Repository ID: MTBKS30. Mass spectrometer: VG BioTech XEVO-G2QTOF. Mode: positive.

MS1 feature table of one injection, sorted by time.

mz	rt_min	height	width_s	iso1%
388.210	3.48	3.5e2	2	-
209.155	3.49	8.9e2	1	-
499.194	3.49	5.4e2	1	-
369.186	3.49	3.5e2	1	-
426.157	3.50	3.6e2	2	-
387.206	3.50	8.7e2	1	-
209.154	3.50	6.3e2	1	-
137.096	3.51	8.2e2	3	-
147.044	3.52	8.2e2	2	-
169.977	3.52	4.4e2	3	-
499.193	3.52	4.1e2	1	-
186.956	3.52	4.2e2	2	-
626.302	3.53	5.5e2	3	-
191.144	3.54	3.5e2	2	-
147.043	3.54	4.6e2	2	-
237.189	3.55	6.0e2	1	-
128.951	3.56	5.7e2	3	-
237.187	3.56	3.7e2	1	-
186.957	3.57	4.7e2	1	-
169.977	3.57	4.8e2	1	-
189.128	3.57	4.2e2	2	-
485.103	3.57	4.5e2	1	30
421.145	3.57	4.0e2	2	-
130.968	3.58	4.2e2	1	-
189.126	3.59	5.6e2	2	-
111.022	3.62	3.5e2	1	-
517.139	3.62	8.4e2	1	-
409.126	3.63	4.4e2	2	-
384.216	3.64	4.9e2	1	-
141.091	3.64	8.0e2	3	-
325.071	3.64	1.0e3	3	-
384.223	3.64	3.5e2	3	-
535.144	3.64	4.9e2	3	-
443.298	3.65	6.9e2	3	-
373.067	3.67	3.5e2	2	-
501.189	3.68	1.0e3	4	-
159.044	3.68	1.0e3	3	-
235.183	3.68	4.1e2	1	-
207.135	3.68	6.1e2	2	-
330.191	3.68	3.7e2	3	-
207.140	3.68	5.6e2	3	-
373.073	3.68	4.2e2	1	-
502.189	3.69	3.8e2	1	-
434.199	3.69	7.8e2	1	-
333.193	3.69	3.7e2	1	-
130.966	3.69	5.4e2	4	-
130.968	3.70	4.0e2	2	-
455.125	3.70	7.0e2	1	-
330.188	3.71	3.9e2	1	-
434.203	3.71	1.0e3	1	-
387.199	3.71	3.8e2	1	-
158.002	3.71	6.0e2	15	-
387.211	3.71	5.5e2	1	-
549.172	3.72	4.6e2	2	-
169.977	3.72	5.8e2	8	-
130.007	3.72	3.6e2	3	-
519.198	3.72	5.2e2	1	-
341.065	3.73	4.6e2	2	-
216.123	3.73	6.0e2	3	-
191.143	3.73	9.4e2	3	-
389.213	3.74	5.5e2	1	-
341.060	3.74	4.1e2	0	-
186.956	3.74	4.0e2	3	-
387.204	3.74	3.8e2	1	-
389.219	3.74	3.8e2	1	-
343.080	3.75	5.2e2	1	-
365.131	3.75	4.9e2	1	-
289.170	3.76	4.2e2	1	-
933.283	3.76	4.6e2	2	47
934.259	3.76	3.5e2	2	-
241.071	3.76	4.4e2	1	-
263.142	3.76	3.5e2	1	-
365.134	3.77	9.5e2	2	-
191.146	3.77	4.2e2	1	-
207.138	3.77	7.1e2	3	-
449.108	3.77	5.4e2	1	-
163.060	3.77	6.2e2	3	-
619.252	3.77	3.6e2	1	-
263.149	3.77	8.1e2	1	-
435.150	3.77	7.4e2	2	-
395.189	3.77	3.8e2	1	-
259.082	3.78	9.0e2	2	-
145.049	3.78	7.0e2	3	-
127.039	3.78	5.3e2	3	-
450.112	3.78	4.4e2	2	-
137.096	3.78	7.3e2	3	-
435.143	3.78	5.9e2	2	-
253.143	3.78	5.8e2	2	-
503.092	3.78	4.1e2	2	-
189.126	3.78	3.8e2	3	-
265.094	3.78	3.6e2	2	-
217.072	3.78	5.5e2	2	-
263.149	3.78	8.2e2	1	-
449.107	3.78	8.1e2	2	-
289.164	3.78	4.5e2	2	-
933.266	3.78	4.3e2	1	-
414.166	3.78	3.9e2	1	-
97.028	3.78	4.7e2	2	-
419.152	3.78	3.6e2	1	-
501.089	3.79	3.8e2	3	-
241.069	3.79	4.9e2	2	-
365.127	3.79	6.3e2	1	18
207.137	3.80	4.9e2	1	-
115.039	3.80	3.7e2	3	-
449.119	3.80	3.9e2	1	-
365.133	3.80	4.1e2	1	-
233.136	3.80	3.7e2	1	-
110.020	3.81	4.6e2	5	-
481.181	3.81	4.5e2	2	47
153.128	3.81	3.7e2	1	-
359.171	3.82	7.4e2	2	-
207.136	3.82	3.6e2	1	-
128.950	3.82	4.3e2	3	-
163.042	3.82	3.6e2	1	-
377.133	3.83	5.6e2	2	-
186.956	3.84	4.3e2	2	-
405.130	3.85	3.7e2	2	-
183.102	3.85	3.5e2	2	-
169.978	3.85	4.7e2	4	-
163.113	3.86	5.6e2	1	-
403.110	3.86	4.0e2	1	-
158.002	3.86	5.9e2	1	-
648.226	3.87	4.9e2	1	-
163.111	3.87	7.8e2	2	-
205.120	3.87	4.2e2	1	-
189.127	3.87	3.7e2	1	-
606.275	3.88	4.4e2	2	36
648.207	3.88	9.0e2	2	-
422.201	3.88	5.0e2	1	-
175.075	3.88	4.8e2	3	-
163.073	3.88	4.6e2	1	-
325.140	3.88	4.4e2	1	-
649.219	3.88	3.8e2	1	49
251.128	3.88	9.1e2	2	-
215.105	3.88	4.7e2	2	-
305.054	3.88	4.0e2	1	-
123.080	3.89	7.7e2	3	-
624.285	3.89	6.9e2	1	-
425.160	3.89	4.6e2	1	-
205.122	3.89	4.4e2	2	-
387.200	3.89	4.3e2	1	-
251.126	3.90	5.8e2	1	-
129.054	3.90	4.0e2	1	-
649.127	3.90	6.0e2	2	26
665.082	3.90	3.9e2	1	-
215.104	3.90	4.1e2	1	-
614.154	3.90	4.9e2	1	-
251.131	3.91	4.6e2	1	-
182.081	3.91	4.0e2	1	-
412.219	3.91	3.7e2	2	26
227.158	3.91	3.5e2	1	-
649.117	3.91	7.6e2	4	38
1221.312	3.91	5.9e2	3	57
130.966	3.91	4.0e2	1	-
302.039	3.91	4.2e2	3	-
1274.237	3.91	3.8e2	2	82
433.146	3.91	3.5e2	2	-
450.112	3.92	6.7e2	3	-
370.186	3.92	3.6e2	1	24
309.117	3.92	3.6e2	1	-
1275.223	3.92	3.9e2	2	-
608.283	3.93	4.0e2	1	-
129.055	3.93	4.0e2	1	-
363.148	3.93	3.8e2	1	-
614.163	3.93	4.5e2	1	-
363.141	3.94	8.7e2	3	30
649.107	3.94	4.0e2	1	-
370.241	3.94	4.6e2	3	-
128.947	3.94	4.1e2	1	-
163.133	3.95	7.2e2	2	-
169.977	3.95	4.8e2	3	-
158.006	3.95	3.8e2	0	-
449.098	3.96	5.3e2	1	-
363.152	3.96	5.0e2	1	-
191.145	3.96	3.6e2	3	-
130.966	3.96	4.9e2	4	-
363.134	3.97	3.9e2	1	-
251.128	3.97	4.2e2	2	-
311.128	3.98	4.2e2	1	-
503.187	3.98	8.8e2	1	38
503.192	3.98	8.4e2	3	39
405.130	3.99	4.2e2	3	-
731.291	3.99	4.2e2	1	-
471.265	3.99	3.9e2	1	-
177.054	4.00	4.6e2	2	-
227.164	4.00	6.3e2	5	-
504.200	4.01	3.9e2	1	-
169.085	4.01	7.5e2	3	-
186.958	4.01	4.5e2	3	-
209.153	4.01	6.4e2	5	-
612.158	4.02	4.9e2	1	-
207.137	4.02	4.6e2	1	-
169.980	4.03	4.5e2	2	-
207.138	4.04	6.4e2	2	-
387.196	4.04	3.5e2	2	-
128.950	4.05	5.1e2	7	-
227.166	4.05	4.7e2	1	-
163.038	4.05	4.5e2	3	-
465.111	4.05	4.0e2	1	-
611.156	4.07	6.4e2	1	-
